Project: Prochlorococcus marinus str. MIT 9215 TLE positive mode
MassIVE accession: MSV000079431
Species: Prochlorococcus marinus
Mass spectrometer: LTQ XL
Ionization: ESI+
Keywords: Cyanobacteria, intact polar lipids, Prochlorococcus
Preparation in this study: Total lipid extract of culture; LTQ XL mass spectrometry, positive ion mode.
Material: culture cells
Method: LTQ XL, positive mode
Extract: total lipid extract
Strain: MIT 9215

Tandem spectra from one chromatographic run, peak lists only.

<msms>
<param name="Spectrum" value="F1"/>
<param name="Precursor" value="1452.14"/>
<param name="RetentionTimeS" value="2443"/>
<mass_to_charge>1416.0963 1419.7579 1417.5299 1428.9656 1422.4547 1414.6661 1348.1791 1373.9277 1423.2177 1349.8003 1388.1451 1381.7942 1443.2657 1397.1465 1413.6429 1383.7623 1054.0068 1343.0566 1418.8442 1432.5250 1371.6539 1343.8184 1380.0283 1398.5110 1433.4839 1390.1160 1249.5878 1354.3761</mass_to_charge>
<h>100 83 83 77 65 59 41 31 29 29 29 27 26 24 22 22 21 21 21 20 18 18 18 17 16 16 16 16</h>
</msms>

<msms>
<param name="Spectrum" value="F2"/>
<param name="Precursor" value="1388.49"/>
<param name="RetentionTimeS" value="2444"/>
<mass_to_charge>1347.1216 1368.4319 1331.4403 1191.4609 1324.8394 1038.5365 1333.4244 1294.8304 1350.3149 1228.2329 1369.1533 1342.5083 1369.9993 1353.2722 1326.1006 1251.3492 1272.9957 1317.1342 1354.6508 1378.8555 1341.5332 1250.2607 1361.2321 1135.8081 1363.3911 1107.8224 1371.8336 1378.2175</mass_to_charge>
<h>100 76 71 66 62 56 55 50 50 49 44 42 41 41 39 39 38 37 36 36 34 34 33 33 33 33 30 29</h>
</msms>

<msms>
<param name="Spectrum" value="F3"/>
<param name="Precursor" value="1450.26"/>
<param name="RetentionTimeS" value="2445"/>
<mass_to_charge>1412.8098 1402.2382 1415.4381 1320.5945 1341.0791 1341.7053 1430.7753 1431.4205 1433.7797 1388.9191 1395.1288 1417.1132 1390.7821 1432.7499 1421.8529 1411.5696 1391.8170 1427.1176 1330.7692 1158.6602 1302.0573 1140.4707 1085.6383 1416.0750 1434.5994 1435.2272 1117.0985 1368.8588</mass_to_charge>
<h>100 76 76 67 53 52 45 42 38 37 34 32 30 27 23 22 22 21 21 20 19 18 18 17 17 17 17 17</h>
</msms>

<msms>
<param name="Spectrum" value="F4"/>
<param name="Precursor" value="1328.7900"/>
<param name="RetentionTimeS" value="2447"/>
<mass_to_charge>1288.0074 1259.1719 1308.8107 1293.9277 1311.4139 1214.8436 1225.8265 1231.8866 1309.8049 1275.4796 1253.4119 1297.2896 1281.8547 1294.6816 1260.6973 1312.1731 1310.5317 1270.5168 1286.7537 1256.3834 1279.2019 1090.5730 1321.4480 1291.7546 1274.6541 558.4008 1019.3621 662.5359</mass_to_charge>
<h>100 48 43 43 42 40 38 37 36 35 35 34 34 32 31 31 31 29 27 27 27 27 26 25 25 24 24 24</h>
</msms>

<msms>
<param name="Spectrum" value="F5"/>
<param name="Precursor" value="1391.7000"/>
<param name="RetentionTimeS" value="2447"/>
<mass_to_charge>1344.5815 1369.3992 1371.5438 1372.4465 1323.8945 1356.5530 1373.2351 1346.2791 1291.8530 1322.9318 1278.7271 1389.9558 1099.1667 1361.7175 1300.8264 1311.2798 1328.0911 1366.2319 1254.4363 1245.5831 547.3134 1282.1486 1353.6943 1308.4760 1354.8094 1286.3716 1270.5597 1376.3237</mass_to_charge>
<h>100 61 36 30 26 25 24 23 21 20 19 19 19 18 17 16 15 15 14 14 14 14 14 13 13 13 12 11</h>
</msms>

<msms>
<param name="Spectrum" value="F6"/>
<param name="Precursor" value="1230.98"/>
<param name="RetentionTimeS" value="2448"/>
<mass_to_charge>1211.2695 1194.1660 1188.5236 1200.2178 1212.6991 1213.5393 1089.3066 1207.8318 1167.6621 1095.5162 1212.0215 1205.5565 988.0171 1191.3823 1206.9609 1202.2720 1186.0148 1194.7821 1101.4551 1182.2125 1228.5471 1093.1445 1186.7738 1199.2982 1008.4407 1168.6587 1171.1292 1201.4800</mass_to_charge>
<h>100 98 96 95 95 93 88 88 87 74 69 65 65 63 57 52 52 50 48 47 45 45 44 44 41 39 38 38</h>
</msms>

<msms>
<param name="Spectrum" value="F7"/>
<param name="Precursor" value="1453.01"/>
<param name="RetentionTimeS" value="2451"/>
<mass_to_charge>1420.8441 1428.1969 1433.7393 1360.5741 1431.2946 1409.2240 1399.3878 1389.7416 1136.5149 1434.6017 1320.7137 742.9825 1411.1871 1440.8859 1152.0891 1401.9120 1424.3696 1297.6177 1398.2543 1123.5371 1321.6149 1425.2435 1155.2922 1315.9441 1176.9076 1384.4827 1206.3844 788.0662</mass_to_charge>
<h>100 48 36 33 30 28 23 22 19 18 16 16 16 15 15 14 14 13 13 13 13 13 13 12 12 12 12 12</h>
</msms>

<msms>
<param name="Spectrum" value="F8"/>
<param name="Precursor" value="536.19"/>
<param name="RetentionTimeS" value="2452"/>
<mass_to_charge>518.9037 281.0359 503.0141 519.9940 504.0629 298.7705 282.0341 468.8105 398.7960 400.8209 466.8259 341.0373 297.0957 410.8657 408.9736 420.9482</mass_to_charge>
<h>100 78 52 16 11 10 9 6 5 4 3 3 2 2 2 2</h>
</msms>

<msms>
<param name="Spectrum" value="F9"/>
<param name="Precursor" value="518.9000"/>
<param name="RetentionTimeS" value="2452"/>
<mass_to_charge>281.0922 502.9801 298.8505 415.1372 221.1248 341.1539</mass_to_charge>
<h>100 56 14 4 3 3</h>
</msms>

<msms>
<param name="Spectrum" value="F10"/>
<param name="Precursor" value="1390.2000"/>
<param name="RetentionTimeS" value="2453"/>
<mass_to_charge>1320.8540 1365.2383 1359.5864 1339.7893 1370.5552 1347.9795 1345.6794 1356.7097 1338.9375 1372.2817 1341.2986 1294.2310 1242.7190 1367.4896 1305.2499 1267.6660 1369.2725 1234.5625 1354.0184 1253.3735 1366.2781 1277.5051 1343.0150 1291.6953 1248.3475 1325.4509 1351.5388 877.2637</mass_to_charge>
<h>100 88 81 79 76 66 64 61 60 48 43 43 42 42 40 40 39 36 34 34 34 33 32 32 31 31 31 30</h>
</msms>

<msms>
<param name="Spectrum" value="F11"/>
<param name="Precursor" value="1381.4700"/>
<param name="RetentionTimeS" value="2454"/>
<mass_to_charge>1357.9677 1359.4114 1343.6708 1356.6992 1362.3608 1363.3506 1339.2421 1338.4333 1307.3806 1329.5822 1360.3933 1266.7609 1326.2125 1321.8887 1242.9000 1292.4817 1334.1277 1341.7207 1313.3710 1355.3362 1304.3674 1335.1355 1317.2075 1332.1729 1234.4747 1348.8932 1248.0183 1379.4877</mass_to_charge>
<h>100 56 55 44 40 34 32 30 29 29 28 27 26 25 23 22 21 21 21 21 20 20 20 20 19 18 17 17</h>
</msms>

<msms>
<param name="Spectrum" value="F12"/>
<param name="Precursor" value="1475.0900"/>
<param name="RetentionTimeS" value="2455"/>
<mass_to_charge>1441.4813 1442.7157 1452.4077 1459.8599 1412.1018 1435.2963 1428.5452 1454.8873 1448.7264 1456.4756 1450.5685 1444.0162 1221.4475 1433.6799 1077.2371 1436.6124 1438.3516 1404.8252 1367.9956 1406.1283 1365.2859 1464.7720 1026.7406 1333.3223 1357.9845 1339.3336 1447.6443 1326.4580</mass_to_charge>
<h>100 62 52 49 49 43 37 37 26 25 25 25 23 21 21 20 20 20 19 19 19 18 18 18 18 18 18 18</h>
</msms>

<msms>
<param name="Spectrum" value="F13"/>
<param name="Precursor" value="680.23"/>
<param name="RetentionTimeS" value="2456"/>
<mass_to_charge>610.8141 661.4886 611.7906 542.7281 663.5093 662.7037 543.6751 544.7636 633.7408 612.7401 660.7297 632.7132 594.7864 474.8085 656.0436 620.6545 552.8213 484.8515 622.6112 651.9594 623.2923 553.8127 621.5356 496.7977 606.5696 560.7249 564.9069 593.9106</mass_to_charge>
<h>100 93 84 81 52 49 43 41 39 34 32 31 30 29 26 25 24 23 20 19 19 19 18 18 16 16 16 15</h>
</msms>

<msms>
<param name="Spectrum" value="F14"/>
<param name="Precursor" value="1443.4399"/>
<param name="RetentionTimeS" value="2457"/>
<mass_to_charge>1424.9221 1420.7867 1403.6309 1423.5944 1422.2819 1417.4541 1406.9586 1231.6115 1389.5173 1205.5486 1413.9348 1396.8610 1263.4688 1411.6758 1375.5819 1390.5828 1295.3308 1407.9452 1318.3342 1411.0715 1414.8801 1401.5278 1405.6324 1220.7168 1168.2516 1341.8997 1362.5393 1382.8464</mass_to_charge>
<h>100 78 58 57 57 49 49 45 45 43 42 39 38 35 35 35 34 33 30 29 28 27 26 26 25 25 25 25</h>
</msms>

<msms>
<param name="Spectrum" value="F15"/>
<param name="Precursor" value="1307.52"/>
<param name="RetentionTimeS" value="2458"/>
<mass_to_charge>1283.7091 1262.3342 1289.5784 1239.9520 1259.9341 1233.6567 1275.0623 1268.0784 1266.0098 1254.4231 1271.5228 1288.5547 1287.7977 1162.8669 1273.5806 1084.9622 1274.4279 1272.2690 1257.9474 1205.0569 1260.9440 1198.6299 1238.5703 1244.6964 1146.3059 1264.7869 1095.6863 1282.7692</mass_to_charge>
<h>100 43 42 38 35 31 29 28 28 28 28 24 22 20 20 19 18 17 16 16 16 15 15 14 14 14 13 13</h>
</msms>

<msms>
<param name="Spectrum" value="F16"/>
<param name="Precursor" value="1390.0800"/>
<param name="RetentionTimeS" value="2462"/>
<mass_to_charge>1312.8621 1331.5457 1347.8300 1356.1653 1370.4203 1364.4670 1374.4261 1318.7446 1365.2773 1359.0527 1354.0117 1221.6956 1366.9440 1355.1755 1363.3563 1371.4155 1283.4441 1274.5143 1343.0345 1023.5858 1372.6896 1311.2363 1263.4844 894.9664 1211.4956 1131.5898 1341.8859 1327.4081</mass_to_charge>
<h>100 82 62 62 61 61 52 51 49 45 44 40 39 36 34 34 34 34 33 33 28 27 26 24 24 24 24 24</h>
</msms>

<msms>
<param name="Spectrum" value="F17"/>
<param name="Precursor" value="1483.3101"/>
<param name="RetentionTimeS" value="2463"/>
<mass_to_charge>1263.4814 1368.2443 1448.1793 1438.4672 1412.0465 1379.0682 1395.5212 1454.1600 1403.2122 1449.8074 1464.2368 1437.3087 1277.7822 1442.2043 1221.5161 1421.2427 1326.5784 1280.4916 1465.6561 1428.0480 1304.8905 1244.9429 1258.6714 1466.4552 1435.4647 1470.6439 1463.0237 1387.8250</mass_to_charge>
<h>100 85 83 83 82 57 57 57 47 36 35 34 34 34 33 31 30 25 25 25 25 24 23 22 21 21 20 20</h>
</msms>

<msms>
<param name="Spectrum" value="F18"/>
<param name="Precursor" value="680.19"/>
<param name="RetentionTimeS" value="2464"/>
<mass_to_charge>610.6760 542.7527 661.6011 611.7924 620.7029 663.4495 633.7001 612.8329 660.8677 544.6951 662.5193 632.7379 623.4091 619.5488 543.6983 624.3188 552.8896 622.6500 474.9752 594.6756 496.7918 564.8543 618.7380 636.1766 538.4422 641.2074 560.8762 621.8430</mass_to_charge>
<h>100 63 55 48 46 45 41 38 34 33 30 28 23 22 18 15 14 13 13 12 12 11 11 11 10 10 10 9</h>
</msms>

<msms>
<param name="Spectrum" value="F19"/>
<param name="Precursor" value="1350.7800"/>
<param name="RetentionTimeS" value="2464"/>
<mass_to_charge>1320.8154 1317.5511 1275.4376 1328.0911 1330.9827 1313.6494 1333.9644 1271.1646 1316.7708 1326.9354 1111.1124 1331.8125 1325.8356 1213.4944 1267.0664 1302.5031 1309.1077 1323.5129 1290.0105 1283.6469 1314.7753 1146.8633 1318.8325 1322.8411 1300.5085 1022.4391 1310.4407 1138.0317</mass_to_charge>
<h>100 99 73 48 47 39 36 34 32 31 30 30 29 29 29 27 27 26 25 25 24 22 20 20 20 20 19 19</h>
</msms>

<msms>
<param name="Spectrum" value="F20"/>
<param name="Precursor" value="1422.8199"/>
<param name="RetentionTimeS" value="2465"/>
<mass_to_charge>1289.9578 1189.9380 1090.0093 1391.3669 1291.0797 1177.9700 1078.0333 1191.0095 1381.1840 977.8705 1402.4547 1079.0001 1380.5034 1179.0098 1090.9558 1392.2406 1378.3508 1396.0299 1229.0571 1072.8760 1192.0923 866.1445 1292.1066 979.0739 1362.2288 1390.4534 878.1659 1169.9893</mass_to_charge>
<h>100 92 49 35 28 25 25 23 22 20 17 16 15 15 13 13 12 10 9 8 8 8 8 7 7 7 7 7</h>
</msms>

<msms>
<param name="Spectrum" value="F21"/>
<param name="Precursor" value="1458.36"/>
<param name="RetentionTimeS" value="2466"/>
<mass_to_charge>1431.8099 1402.9352 1430.9994 1429.1697 1187.7782 1425.8566 1234.2297 1438.7875 1419.8895 1230.0808 1333.1172 673.2826 1364.7471 1322.1487 1437.5840 1411.8282 840.7035 1412.4677 1430.2308 1440.4594 1217.8732 1346.6626 1352.6748 1313.3914 1385.0183 1405.2035 1446.8319 1094.5585</mass_to_charge>
<h>100 69 68 61 60 54 50 50 48 39 37 37 36 35 31 30 30 29 29 28 28 28 27 26 25 25 25 25</h>
</msms>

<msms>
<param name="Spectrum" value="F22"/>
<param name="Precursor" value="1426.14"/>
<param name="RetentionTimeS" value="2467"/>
<mass_to_charge>1423.8885 1379.2122 1406.7070 1371.0709 1398.7594 1407.7096 1311.1899 1375.9067 573.1081 1390.4124 1377.5732 1182.2064 1381.3403 1380.3439 1324.0870 1292.0336 1419.7118 1359.5105 1353.6194 1387.7284 1410.2072 1313.6599 844.7826 1365.9961 1405.6407 1360.5016 1386.5750 1145.0381</mass_to_charge>
<h>100 34 18 17 15 13 12 10 10 10 9 9 9 9 9 9 8 8 8 8 7 7 6 6 6 6 6 6</h>
</msms>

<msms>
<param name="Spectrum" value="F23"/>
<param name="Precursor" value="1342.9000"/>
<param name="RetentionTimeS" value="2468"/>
<mass_to_charge>1315.9832 1323.5698 1309.4338 1306.9856 1314.5902 1313.6511 1304.4541 1296.9266 1324.4629 1279.6243 1291.3081 1298.9382 1027.3876 1295.5203 1262.0066 1252.7930 1231.2191 1206.2083 1173.2073 1311.0239 1305.3951 1266.6940 1285.1287 1308.6080 1284.3969 1326.3052 1334.4536 1293.8477</mass_to_charge>
<h>100 87 84 82 72 69 59 55 53 51 49 48 45 44 43 43 43 42 41 40 40 39 38 37 36 35 34 34</h>
</msms>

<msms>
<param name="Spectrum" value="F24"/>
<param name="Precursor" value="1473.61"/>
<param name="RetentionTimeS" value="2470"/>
<mass_to_charge>1443.9703 1442.5560 1454.8463 1402.0509 1457.3966 1345.2513 1440.2338 1399.2924 1453.8547 1425.3846 1452.1962 1323.7646 1464.0038 1332.2881 1273.7380 1435.9597 1140.8689 1426.1068 1359.9287 1412.2943 1205.9882 1284.1501 1393.2635 1400.7054 1336.1029 1456.6381 1338.5040 1434.2111</mass_to_charge>
<h>100 64 48 44 35 33 30 27 27 26 25 24 24 23 22 22 22 22 21 21 21 19 19 18 16 16 15 14</h>
</msms>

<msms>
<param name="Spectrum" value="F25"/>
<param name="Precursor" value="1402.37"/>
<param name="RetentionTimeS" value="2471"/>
<mass_to_charge>1383.4219 1143.7588 1366.1064 1375.1260 1385.4664 1360.1622 1355.3680 1363.1432 1356.5642 1371.7979 1379.2883 1382.5170 1331.8071 1368.8220 1379.9462 1367.0129 1377.1479 1365.0422 1343.4517 1316.2477 1147.9675 1350.9750 1344.8418 1308.3190 1292.5671 953.7719 968.5784 1373.1753</mass_to_charge>
<h>100 84 76 69 66 63 63 61 61 54 54 49 49 48 48 43 43 43 40 39 38 38 35 33 31 31 29 28</h>
</msms>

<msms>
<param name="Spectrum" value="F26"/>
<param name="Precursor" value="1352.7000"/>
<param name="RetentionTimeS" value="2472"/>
<mass_to_charge>1320.5447 1322.8612 1328.5476 1334.7814 1315.3920 1327.6858 1284.2689 1197.6342 1231.2609 1285.6104 1259.9919 1272.3639 1307.4734 1224.1106 1333.5232 1283.5116 722.2774 1270.7661 1330.5706 1012.2592 1332.3905 1232.4819 1293.6307 1017.9333 1290.5770 1306.7764 1178.7402 694.6337</mass_to_charge>
<h>100 74 63 53 49 47 45 40 40 39 39 38 37 35 33 32 31 31 30 30 29 29 28 28 27 27 27 26</h>
</msms>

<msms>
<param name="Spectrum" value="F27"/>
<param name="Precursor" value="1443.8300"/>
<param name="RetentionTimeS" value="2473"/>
<mass_to_charge>1407.2576 1405.7311 1395.9562 1359.9189 1381.2205 1356.8181 1170.7808 1424.5319 1342.8159 1234.8860 1426.3997 1355.9669 1308.2490 1411.0361 1248.4270 1421.8456 1419.9281 1408.8788 1278.9713 1422.9570 1349.8494 1412.4153 1323.0861 1224.4648 1363.5189 1413.7621 1415.0580 1340.0203</mass_to_charge>
<h>100 68 31 30 25 19 18 16 16 15 15 14 14 14 14 14 14 13 12 12 12 11 11 11 11 11 10 10</h>
</msms>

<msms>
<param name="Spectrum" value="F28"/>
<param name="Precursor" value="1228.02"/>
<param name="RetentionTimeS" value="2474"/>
<mass_to_charge>1209.0779 1189.4200 1191.4893 1195.1091 1207.1489 1162.2622 1169.8381 1192.3269 1090.1135 1196.8468 1181.4656 1203.4448 1200.1323 1159.7107 1180.0559 1194.1875 1210.1313 1100.8199 1149.3843 1056.3583 1039.2263 929.2358 1183.8362 1152.5532 1138.3031 1029.2325 1197.8433 1161.0334</mass_to_charge>
<h>100 67 58 49 46 33 33 32 30 30 29 29 23 22 22 21 21 21 20 19 19 18 18 17 16 16 15 15</h>
</msms>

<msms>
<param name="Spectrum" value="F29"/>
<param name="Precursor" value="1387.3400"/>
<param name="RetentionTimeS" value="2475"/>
<mass_to_charge>1343.0985 1305.3594 1350.6362 1345.9197 1340.0999 1359.1537 1368.7734 1317.9873 1343.7963 1366.9314 1348.0142 1292.8052 1369.9281 1210.3724 1107.0037 1180.2372 1319.5173 1349.2207 1341.4666 1328.3905 1252.4888 1352.5640 1365.4502 1289.7729 1371.6550 1356.5225 1290.9128 1301.5040</mass_to_charge>
<h>100 74 54 40 36 29 28 26 24 19 18 17 16 15 14 14 13 13 12 12 12 11 11 11 11 11 11 11</h>
</msms>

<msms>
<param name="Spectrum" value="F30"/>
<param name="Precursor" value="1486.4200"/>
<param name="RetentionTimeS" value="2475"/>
<mass_to_charge>1465.6949 1446.0670 1430.9836 1434.4943 1245.4514 1470.8632 1424.8572 1433.3806 1450.5724 1283.6372 1468.9739 1439.9194 1466.3979 1407.7106 1124.5405 1468.1075 1454.6847 1382.3341 1467.4686 1076.9248 1438.1298 845.0228 1463.1024 1392.3253 1410.1986 1406.7841 1311.9414 1321.8676</mass_to_charge>
<h>100 85 79 68 56 51 51 45 45 44 42 41 41 37 37 36 35 34 34 34 33 32 32 31 31 31 27 26</h>
</msms>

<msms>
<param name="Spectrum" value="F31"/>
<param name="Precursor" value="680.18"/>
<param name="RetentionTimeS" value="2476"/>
<mass_to_charge>610.7858 542.7928 661.4509 611.8935 632.8527 663.4527 612.9347 544.8765 660.6594 662.5071 633.8805 620.5289 543.8373 621.3807 594.8638 560.9139 552.9785 623.2516 656.8286 649.2682 552.2656 635.1027 474.9182 562.8938 484.8711 565.0156 553.9589 564.3697</mass_to_charge>
<h>100 67 45 41 37 37 36 30 24 24 22 21 20 16 15 14 14 13 13 13 12 12 12 12 11 11 11 10</h>
</msms>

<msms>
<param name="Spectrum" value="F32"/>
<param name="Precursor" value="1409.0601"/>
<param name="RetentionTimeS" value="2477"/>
<mass_to_charge>1359.8735 1375.2107 1361.6931 1196.3304 1337.9750 1391.2783 1386.3624 1372.9761 1339.8687 1384.2535 1390.4324 1335.1562 1337.1204 1206.1578 1001.6571 1074.3771 1342.4730 1253.5297 1154.1775 1369.8148 1268.5676 1333.7886 1327.8054 1376.4113 1202.7847 1365.6123 1236.2615 1384.9463</mass_to_charge>
<h>100 69 63 44 40 39 37 35 35 29 29 28 28 27 27 25 24 24 24 23 23 22 20 20 20 18 18 18</h>
</msms>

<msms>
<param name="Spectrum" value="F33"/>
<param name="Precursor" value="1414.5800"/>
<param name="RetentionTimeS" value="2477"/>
<mass_to_charge>1380.0408 1396.6981 1362.6296 1350.5844 1374.2959 1388.7975 1395.6603 1379.0996 1392.1747 1168.0742 1355.5618 1277.4990 1082.1222 1288.9438 1389.8510 1381.5117 1363.5747 1371.4309 668.2302 1353.8778 1394.4884 1368.6235 1249.3473 794.2885 1364.2139 1265.4152 1221.6267 1378.4595</mass_to_charge>
<h>100 32 26 25 25 25 21 20 18 18 15 15 15 14 13 13 13 13 12 12 11 11 11 10 10 10 9 9</h>
</msms>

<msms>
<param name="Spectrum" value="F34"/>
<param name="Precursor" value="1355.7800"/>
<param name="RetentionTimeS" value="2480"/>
<mass_to_charge>1316.1241 1287.3419 1334.0242 1325.1609 1307.5330 1278.9849 1279.9344 1344.3755 1266.1285 1236.2231 1329.0348 1245.0049 1345.0841 1286.6213 1322.5032 1321.6456 1062.5845 913.8668 1336.5868 1319.5723 1316.7534 1259.9867 1305.9158 1218.5430 1338.6584 1285.5022 1205.5394 1335.6277</mass_to_charge>
<h>100 58 57 54 53 42 39 39 36 32 32 31 31 31 31 30 29 26 26 26 24 24 24 23 23 22 21 21</h>
</msms>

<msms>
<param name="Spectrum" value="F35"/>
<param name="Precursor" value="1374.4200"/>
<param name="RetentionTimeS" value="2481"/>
<mass_to_charge>1308.5654 1344.8032 1352.9360 1358.8730 1336.5952 1338.3146 1353.9990 1346.6304 1314.1689 1305.6487 1355.7871 1337.5854 1328.3019 1340.3938 1341.9363 1327.4331 1249.1248 1354.6897 1238.6150 1350.9546 1155.0491 1243.1406 1214.3311 1242.3032 1331.9979 1289.8676 668.7050 1349.1995</mass_to_charge>
<h>100 87 69 64 53 48 45 43 43 40 38 35 34 33 32 29 28 28 28 27 26 26 25 25 23 23 22 21</h>
</msms>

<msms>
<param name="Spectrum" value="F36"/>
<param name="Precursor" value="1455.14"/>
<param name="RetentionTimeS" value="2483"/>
<mass_to_charge>1429.9435 1429.0630 1348.4478 1414.8877 1349.5974 1418.6075 1394.5397 1427.7218 1423.8748 1393.6174 1350.2976 1422.6810 1329.9110 1417.8992 1361.5024 1402.0841 1358.5548 935.3390 1411.8738 1287.5632 1205.3330 1427.0248 1443.1763 1309.1146 1408.1837 1266.3831 1438.5778 1434.4039</mass_to_charge>
<h>100 61 51 32 30 26 22 20 19 18 16 16 15 14 14 13 13 12 12 12 11 11 11 11 11 10 9 9</h>
</msms>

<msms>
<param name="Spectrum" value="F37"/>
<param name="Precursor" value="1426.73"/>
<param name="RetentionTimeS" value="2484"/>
<mass_to_charge>1397.2941 1352.4741 1406.1338 1366.1848 1407.4589 1404.7068 1379.3586 1390.8696 1411.4176 1357.6680 1325.7894 1399.0582 1253.3516 992.6324 1389.8541 717.7421 1398.2572 1378.6599 1353.1305 1409.2682 1395.7134 1095.1897 948.2815 1336.5631 1381.5599 1368.9250 1380.2311 841.1192</mass_to_charge>
<h>100 30 24 24 24 17 16 16 14 13 13 11 10 10 10 9 9 9 9 9 8 8 7 7 7 7 7 7</h>
</msms>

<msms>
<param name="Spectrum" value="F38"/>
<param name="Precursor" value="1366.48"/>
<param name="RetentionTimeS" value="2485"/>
<mass_to_charge>1323.3568 1321.8738 1331.0688 1304.0896 1343.1702 1329.7136 1244.0999 1346.3385 1347.6929 1316.4736 1240.8074 1313.1848 1167.8700 1348.4889 1296.1853 1339.7880 1134.1289 1220.2974 1314.0842 1326.4343 1204.7985 1250.3624 1342.5645 1206.3910 1227.6604 999.5151 704.0363 1308.5699</mass_to_charge>
<h>100 58 53 46 43 32 31 31 30 29 29 28 27 26 25 24 22 22 22 22 22 19 19 18 18 17 17 17</h>
</msms>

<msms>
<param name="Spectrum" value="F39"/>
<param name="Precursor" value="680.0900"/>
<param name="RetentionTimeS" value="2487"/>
<mass_to_charge>610.7441 542.7683 661.2676 662.4778 612.7151 611.7789 544.7233 543.7037 635.0288 663.3710 632.4037 633.7850 550.8678 622.8309 633.1109 620.6362 621.6891 552.8036 564.7606 484.9561 594.4453 643.1901 618.3637 562.7886 644.1749 656.0644 560.8741 619.4217</mass_to_charge>
<h>100 87 74 56 52 52 40 36 33 31 30 30 25 25 24 22 21 21 18 17 17 14 13 13 12 12 12 12</h>
</msms>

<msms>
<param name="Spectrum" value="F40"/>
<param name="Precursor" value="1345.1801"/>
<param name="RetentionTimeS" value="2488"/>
<mass_to_charge>1321.4496 1327.3016 1249.1733 1320.4653 1326.2671 1310.1938 1324.8390 1298.5485 1325.5599 1242.6425 1323.9425 1175.7604 1312.1178 1329.1802 1155.0051 1117.2391 1265.6542 1302.5802 1281.8446 1243.8544 1307.8204 796.8342 998.9889 1278.2800 913.4186 1196.4066 664.5607 919.5283</mass_to_charge>
<h>100 72 64 61 59 59 59 47 43 42 41 39 38 36 35 35 34 33 31 31 30 30 28 28 28 28 27 26</h>
</msms>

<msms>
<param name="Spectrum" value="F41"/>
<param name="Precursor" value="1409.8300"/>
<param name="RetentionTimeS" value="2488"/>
<mass_to_charge>1368.6431 1376.2498 1391.3434 1224.9987 1374.6160 1377.5575 1330.9077 1325.2874 1372.1492 1365.4136 1367.2335 1292.1967 1373.1162 1274.1628 1300.7278 1378.4336 1359.3514 1375.5764 1364.2958 1272.6393 1379.6721 1135.7980 1306.2175 1384.8926 586.6306 1315.2234 1360.7166 1352.6471</mass_to_charge>
<h>100 91 55 52 48 40 32 31 30 28 26 26 26 24 23 23 23 23 21 21 21 21 21 20 19 19 18 18</h>
</msms>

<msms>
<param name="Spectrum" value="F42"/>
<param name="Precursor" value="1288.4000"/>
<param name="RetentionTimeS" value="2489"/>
<mass_to_charge>1242.2441 1254.3147 1269.5903 1255.1985 1250.4812 1174.6213 1264.3809 1252.6897 1229.7622 1226.8188 1268.0884 1158.3865 1008.4625 1215.2386 1265.3508 1218.3125 1270.5381 1235.1527 1141.5406 1247.2434 1219.0184 1220.8578 1160.8789 1248.5300 1239.9109 1152.9916 1061.1135 1150.5858</mass_to_charge>
<h>100 86 82 81 61 61 52 50 47 46 45 41 40 40 39 38 36 36 36 35 35 34 33 33 32 32 31 31</h>
</msms>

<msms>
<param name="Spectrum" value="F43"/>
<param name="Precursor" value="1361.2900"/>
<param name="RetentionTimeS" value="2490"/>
<mass_to_charge>1335.3210 1337.8021 1340.8301 1342.3044 1343.3093 1336.6555 1297.7784 1237.0146 1308.2385 1292.7714 1316.5969 1324.9583 1291.8259 1241.1000 1327.7241 1317.5754 1314.3574 1336.0210 1252.7053 1279.4810 1344.0327 1299.7936 1226.9893 1215.0304 1311.8459 828.4659 1318.4634 1328.8463</mass_to_charge>
<h>100 64 62 62 54 52 49 45 45 44 44 34 33 31 31 28 26 25 25 25 23 23 22 22 22 22 21 21</h>
</msms>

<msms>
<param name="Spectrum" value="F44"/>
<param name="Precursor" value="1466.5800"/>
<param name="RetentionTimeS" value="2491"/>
<mass_to_charge>1369.2446 1436.6965 1440.7496 1407.4296 1442.4790 1438.9922 1432.9386 1188.1555 1375.5957 1446.4894 1418.0101 1376.7603 1424.3802 1427.8408 1430.5514 1262.4153 1207.8014 1422.2686 1328.2849 1399.6451 705.5057 1295.6239 1106.4603 1418.8102 1228.9556 1421.3898 1291.3418 1365.3320</mass_to_charge>
<h>100 83 76 68 67 57 49 30 30 27 25 20 20 20 17 16 16 14 14 14 13 13 13 12 12 12 12 11</h>
</msms>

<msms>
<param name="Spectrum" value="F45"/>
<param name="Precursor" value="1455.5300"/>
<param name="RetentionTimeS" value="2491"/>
<mass_to_charge>1425.1709 1422.7853 1428.3385 1415.4747 1433.8800 1437.0221 1433.0723 1398.4335 1417.6405 1375.7253 1409.1700 1409.9396 1431.0748 982.2516 1439.1760 1436.0322 1347.8903 1412.6172 1421.0604 790.5939 1380.8176 1437.8783 1410.9286 933.6930 1216.4629 1439.8273 1423.7018 1205.9596</mass_to_charge>
<h>100 76 76 71 57 48 39 36 35 33 33 33 29 29 28 28 25 25 24 23 23 22 22 20 20 19 18 17</h>
</msms>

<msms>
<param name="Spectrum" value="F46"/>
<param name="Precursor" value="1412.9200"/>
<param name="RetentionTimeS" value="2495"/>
<mass_to_charge>1372.4259 1385.1299 1392.6492 1264.5758 1342.9164 1299.2750 1340.2327 1110.0802 1272.7926 1382.9338 1354.0931 1355.4961 1394.6862 1380.6681 1364.0286 1364.6956 1362.2542 1275.5833 1369.8862 1350.6309 1279.3527 1314.0508 1335.1128 1331.9583 1388.4020 1377.5818 1395.6927 1344.4980</mass_to_charge>
<h>100 26 21 21 19 17 16 16 15 13 13 13 13 12 12 11 10 10 10 9 9 8 8 8 8 7 7 7</h>
</msms>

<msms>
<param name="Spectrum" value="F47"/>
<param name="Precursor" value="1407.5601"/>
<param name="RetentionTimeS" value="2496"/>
<mass_to_charge>1388.0190 1384.1085 1382.0178 1358.7725 1360.0226 1239.5955 1354.7957 1342.6372 1389.1813 1350.7838 1372.2029 1377.2886 1367.5005 1345.7655 1324.2450 1385.9034 1250.9052 1390.1711 1319.3735 1339.7002 1371.3798 1378.3859 1356.3016 1287.9154 1366.5110 1177.2954 1140.1094 1153.7570</mass_to_charge>
<h>100 79 75 71 67 61 53 52 47 46 46 45 45 45 44 44 43 41 39 37 35 31 30 30 30 29 28 27</h>
</msms>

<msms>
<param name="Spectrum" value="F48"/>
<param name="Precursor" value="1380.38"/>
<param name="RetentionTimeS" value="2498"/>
<mass_to_charge>1350.8907 1334.2375 1340.3708 1348.5408 1332.1403 1343.3406 1248.5298 1358.9794 1120.7661 1342.4812 1315.5804 1193.6139 1320.1121 1335.9692 1306.8748 1311.0896 1277.4600 1357.9117 1355.7543 1368.2944 1346.9026 1194.9783 1361.7272 1347.6599 1279.5840 1263.7150 1282.3579 1230.8135</mass_to_charge>
<h>100 55 53 50 38 32 32 26 25 23 22 22 21 19 18 18 18 17 17 16 16 16 16 15 15 15 15 15</h>
</msms>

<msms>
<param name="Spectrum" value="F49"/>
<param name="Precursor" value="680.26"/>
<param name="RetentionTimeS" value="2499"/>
<mass_to_charge>610.7322 542.6618 661.1868 612.7908 611.7234 632.8544 662.2206 620.7869 622.5966 663.2904 552.8101 633.7877 623.4156 544.7454 543.7158 567.1404 593.6098 553.8694 635.5385 621.5423 474.7281 562.8876 619.5422 484.7406 643.0179 475.7519 550.8317 563.9850</mass_to_charge>
<h>100 54 40 38 34 32 28 26 25 24 20 17 17 16 14 14 14 13 13 13 12 12 11 11 10 10 9 9</h>
</msms>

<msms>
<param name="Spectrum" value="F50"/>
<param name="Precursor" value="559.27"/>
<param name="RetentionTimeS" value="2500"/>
<mass_to_charge>277.2990 447.2988 321.1887 234.9969 515.2617 255.1146 359.2403 471.3279 177.1119 221.0584 303.2354 323.3195 279.0637 209.1538 315.1161 403.3929 217.2213 165.0536 265.1304 364.9521 193.0220 404.7776 253.0715 341.1473 411.3536 175.0680 199.1966 540.9020</mass_to_charge>
<h>100 81 23 20 12 12 12 11 10 9 9 7 7 6 6 6 6 5 5 4 4 3 3 3 3 3 2 2</h>
</msms>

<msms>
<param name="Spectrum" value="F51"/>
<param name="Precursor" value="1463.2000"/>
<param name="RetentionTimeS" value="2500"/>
<mass_to_charge>1437.7893 1428.9071 1412.9436 1447.7637 1274.8699 1430.8395 1405.1373 1277.4167 1384.3425 1434.9415 1428.2449 1421.7129 1443.6105 1319.9486 1434.2024 1445.0814 1415.2445 886.4935 1329.7902 1442.9010 1424.8607 1168.1570 1394.1885 1278.0386 1417.1346 1425.8191 1453.9706 1362.9164</mass_to_charge>
<h>100 50 49 49 48 44 39 36 31 28 28 27 26 26 26 25 25 23 22 22 22 21 20 20 20 19 18 18</h>
</msms>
